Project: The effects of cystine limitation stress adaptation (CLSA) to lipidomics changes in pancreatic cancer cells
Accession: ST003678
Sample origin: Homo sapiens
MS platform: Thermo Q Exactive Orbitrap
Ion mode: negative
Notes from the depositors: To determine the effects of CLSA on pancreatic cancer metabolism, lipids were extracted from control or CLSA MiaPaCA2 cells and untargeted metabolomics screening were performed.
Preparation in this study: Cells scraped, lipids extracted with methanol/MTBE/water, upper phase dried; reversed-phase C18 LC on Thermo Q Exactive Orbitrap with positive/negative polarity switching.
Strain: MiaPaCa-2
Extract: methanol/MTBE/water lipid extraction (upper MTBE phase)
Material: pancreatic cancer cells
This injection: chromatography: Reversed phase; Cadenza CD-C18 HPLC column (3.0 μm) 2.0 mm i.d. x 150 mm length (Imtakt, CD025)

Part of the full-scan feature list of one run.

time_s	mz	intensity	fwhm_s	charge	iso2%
713	241.0721	1.9e5	31	-	-
713	209.0048	1.9e5	169	-	-
713	477.1982	1.8e5	39	-	-
713	319.1039	1.7e5	15	-	-
713	226.9666	1.7e5	15	-	-
713	357.1561	1.7e5	34	-	-
713	531.2451	1.7e5	13	-	-
713	205.0723	1.6e5	66	-	-
713	241.1449	1.6e5	34	-	-
713	257.1397	1.6e5	56	-	-
713	451.1827	1.0e5	29	-	-
713	464.2224	9.8e4	15	-	-
713	794.9557	9.7e4	39	-	-
713	289.1659	9.0e4	41	-	-
713	404.2014	8.5e4	13	-	-
713	301.1659	8.5e4	53	-	-
713	233.0670	8.2e4	25	-	-
713	258.1065	8.0e4	42	-	-
713	165.0565	7.7e4	34	-	-
713	501.2345	7.1e4	43	-	-
713	517.2650	6.7e4	36	-	-
713	195.0669	6.6e4	39	-	-
713	365.0246	6.5e4	42	-	-
713	313.1660	6.2e4	59	-	-
713	351.1665	6.1e4	48	-	-
713	609.2791	6.1e4	36	-	-
713	355.1405	5.9e4	39	-	-
713	395.1932	5.7e4	42	-	-
716	143.0359	3.0e5	70	-	-
716	213.1503	1.7e5	68	-	-
716	271.2280	1.6e5	139	-	-
716	191.0145	1.4e5	36	-	-
716	225.1137	1.3e5	23	-	-
716	276.0349	1.3e5	50	-	-
716	577.2883	1.3e5	42	-	-
716	225.0774	1.3e5	23	-	-
716	159.0307	1.2e5	18	-	-
716	293.1760	1.2e5	15	-	-
716	341.1611	1.1e5	25	-	-
716	459.2242	1.0e5	32	-	-
